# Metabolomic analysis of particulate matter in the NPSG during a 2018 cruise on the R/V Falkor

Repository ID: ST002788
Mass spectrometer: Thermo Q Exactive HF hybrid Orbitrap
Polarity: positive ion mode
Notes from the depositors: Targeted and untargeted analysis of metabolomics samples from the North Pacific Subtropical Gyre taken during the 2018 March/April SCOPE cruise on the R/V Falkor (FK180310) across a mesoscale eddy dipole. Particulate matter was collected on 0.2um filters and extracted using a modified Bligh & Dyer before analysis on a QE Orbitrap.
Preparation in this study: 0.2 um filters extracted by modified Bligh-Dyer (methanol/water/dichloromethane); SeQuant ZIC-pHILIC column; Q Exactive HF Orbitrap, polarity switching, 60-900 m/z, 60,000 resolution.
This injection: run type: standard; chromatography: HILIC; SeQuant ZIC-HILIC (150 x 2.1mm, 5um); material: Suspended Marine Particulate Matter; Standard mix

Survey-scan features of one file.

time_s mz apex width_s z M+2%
131 223.200 1.2e6 5 1 -
131 202.180 3.4e5 8 - -
131 231.170 3.3e5 6 - -
132 248.113 4.6e6 4 1 -
132 231.086 1.6e6 4 - -
132 113.060 1.0e6 4 - -
132 292.139 8.7e5 24 1 -
132 97.065 8.1e5 175 - -
132 169.086 7.1e5 455 - -
132 95.086 5.6e5 185 - -
132 276.144 5.3e5 5 - -
132 183.102 4.4e5 440 1 -
132 290.123 4.0e5 4 - -
132 227.128 3.8e5 373 - -
132 109.065 3.5e5 513 - -
132 99.044 3.1e5 456 - -
133 85.029 1.8e6 12 1 -
133 239.139 7.8e5 7 1 -
133 132.102 5.1e5 10 - -
133 134.081 4.9e5 5 - -
133 117.055 4.3e5 5 - -
133 264.144 3.8e5 6 - -
134 100.076 6.1e5 495 - -
134 125.082 3.6e5 17 - -
134 72.081 3.5e5 12 - -
135 221.185 3.5e5 15 - -
136 228.121 1.3e6 25 1 -
136 152.071 1.1e6 16 1 -
137 83.061 2.0e6 379 - -
140 248.113 1.7e6 4 1 -
140 231.086 7.1e5 4 - -
141 166.046 5.6e5 23 1 17
141 164.093 3.8e5 24 - -
141 134.081 3.2e5 5 - -
142 125.038 2.1e6 67 - -
142 104.071 8.8e5 112 - -
142 191.091 7.7e5 17 - -
142 170.118 4.9e5 26 - -
143 298.097 5.7e7 21 1 4
143 206.139 4.4e7 22 1 1
143 238.107 8.2e6 16 1 1
143 87.045 2.0e6 80 - -
143 124.041 1.8e6 54 1 6
143 188.128 9.1e5 23 1 -
143 189.076 5.8e5 76 - -
143 251.088 4.8e5 8 1 12
143 548.077 4.3e5 27 - -
143 171.065 3.2e5 17 - -
143 136.062 4.2e6 23 1 -
146 206.102 1.4e6 62 - -
147 94.546 3.1e5 14 - -
150 260.113 1.8e6 24 1 -
152 123.055 4.8e7 27 1 -
152 94.546 3.0e5 24 - -
153 373.036 5.7e5 26 - -
153 124.053 4.1e5 26 - -
155 104.071 7.4e5 79 - -
166 94.546 3.2e5 15 - -
179 92.037 1.1e6 183 - -
179 211.058 9.6e5 70 - -
179 94.546 3.2e5 15 - -
181 442.869 6.5e5 25 - -
182 151.075 2.2e6 24 1 -
182 213.073 5.5e5 72 - -
182 105.954 3.8e5 23 - -
183 144.982 2.6e7 29 1 45
183 233.915 2.0e7 21 1 87
183 324.846 5.4e6 16 1 44
183 322.847 4.2e6 15 1 -
183 353.936 4.1e6 41 1 -
183 237.911 3.8e6 21 1 -
183 413.778 1.3e6 15 1 75
183 103.956 8.0e5 25 - -
183 444.867 6.3e5 24 - -
183 194.886 6.1e5 19 - -
183 343.957 4.8e5 15 - -
183 328.842 4.1e5 15 - -
183 250.941 3.4e5 17 - -
183 502.711 3.3e5 14 - -
183 336.202 3.1e5 436 - -
184 150.077 1.2e8 23 1 -
184 411.780 7.5e5 15 - -
184 192.888 6.1e5 20 - -
184 341.958 5.0e5 15 - -
184 253.026 7.2e5 16 1 49
185 147.984 5.0e5 30 - -
189 137.059 4.2e5 25 - -
189 119.035 3.2e5 22 - -
191 94.546 3.2e5 15 - -
192 252.109 7.0e7 25 1 1
192 136.062 2.3e7 26 1 -
192 122.097 2.6e6 576 - -
192 355.934 1.9e6 41 - -
192 502.090 4.6e5 25 1 -
193 253.106 9.6e5 25 - -
193 137.096 3.3e5 464 - -
194 124.042 1.1e6 7 - -
194 91.055 1.0e6 12 1 -
195 166.123 6.8e7 26 1 -
195 121.065 1.2e7 26 1 -
195 118.065 1.6e6 34 1 -
195 103.055 1.1e6 12 1 28
195 93.070 4.3e5 32 - -
196 124.044 4.0e5 13 - -
199 94.546 3.1e5 22 - -
200 103.055 1.3e6 15 - -
200 206.139 7.3e5 4 - -
201 92.037 1.2e6 255 - -
201 150.112 9.6e5 25 1 -
205 171.084 1.2e6 15 - -
205 153.074 7.6e5 17 1 -
212 121.040 3.7e5 24 - -
225 124.039 5.4e7 22 1 -
227 374.020 3.3e5 19 - -
228 338.342 1.4e6 455 - -
229 139.075 3.3e5 381 - -
230 137.046 1.2e6 17 1 -
233 273.088 3.7e5 22 - -
234 121.101 3.1e5 457 - -
235 111.081 6.1e5 510 1 -
237 268.104 5.0e7 23 1 1
237 95.086 4.4e5 327 - -
237 518.085 4.1e5 25 - -
238 269.101 5.8e5 25 - -
239 61.040 6.4e5 215 - -
240 97.065 7.5e5 173 - -
243 94.546 3.2e5 17 - -
249 94.546 3.2e5 7 - -
253 136.062 2.0e7 20 1 58
253 386.042 3.3e5 16 - -
254 137.059 5.0e5 21 - -
255 94.546 3.1e5 10 - -
264 314.092 1.7e6 23 1 -
268 312.040 1.4e6 103 1 -
273 136.994 7.2e5 20 - -
283 143.082 1.5e6 27 1 -
283 125.071 1.4e6 32 - -
289 154.053 1.2e6 17 1 7
290 138.055 1.3e7 20 - -
291 252.128 7.1e5 14 - -
292 148.048 5.3e5 19 - -
292 109.040 4.3e5 18 - -
293 126.066 8.1e7 18 1 -
293 139.058 9.3e5 19 1 -
293 127.063 9.0e5 18 - -
295 251.125 6.5e6 15 - -
295 94.546 3.3e5 35 - -
298 218.139 1.3e6 28 - -
298 181.102 3.5e5 20 - -
299 174.022 1.6e6 15 1 4
300 123.081 1.4e6 458 - -
311 94.546 3.1e5 29 - -
312 339.345 3.4e5 455 - -
313 166.086 7.6e5 26 - -
314 120.081 6.8e5 24 1 -
325 90.092 4.0e7 22 1 -
325 72.081 2.6e6 21 1 -
328 137.046 4.0e7 22 1 -
328 198.099 1.4e6 22 - -
331 138.043 5.9e5 19 - -
332 159.028 2.3e6 24 1 -
332 94.546 3.2e5 18 - -
334 228.098 3.2e5 21 - -
340 94.546 3.7e5 14 - -
344 285.144 7.3e5 33 - -
346 144.102 3.0e6 24 1 -
354 132.102 4.3e6 26 1 -
357 94.546 3.4e5 16 - -
359 76.076 1.9e6 19 1 -
359 113.048 3.3e5 5 - -
360 128.076 3.3e6 20 - -
360 503.119 4.7e5 13 - -
361 377.053 1.3e6 21 1 -
362 127.073 1.0e8 20 1 -
363 94.546 4.2e5 10 - -
365 128.070 2.2e6 21 - -
365 238.116 8.1e5 14 1 -
365 85.051 5.5e5 20 - -
365 157.097 4.7e5 24 - -
367 206.139 3.4e5 26 - -
368 112.051 6.3e7 17 1 -
368 117.049 5.7e6 16 1 2
368 223.094 4.4e6 13 1 -
368 113.048 7.2e5 16 - -
369 228.092 7.4e5 14 1 -
369 95.024 5.4e5 25 - -
369 206.027 3.9e5 73 - -
370 134.032 3.5e5 20 - -
372 162.112 6.6e5 20 1 -
372 248.088 3.4e5 54 - -
378 207.061 3.4e6 61 1 16
379 102.055 3.0e6 65 - -
379 182.067 1.7e6 22 1 -
379 166.035 1.1e6 63 - -
379 102.128 9.3e5 19 1 -
380 84.045 2.4e6 65 1 -
380 184.045 3.8e5 62 - -
383 146.081 9.4e5 52 - -
383 186.076 4.5e5 4 - -
383 95.044 5.2e5 214 - -
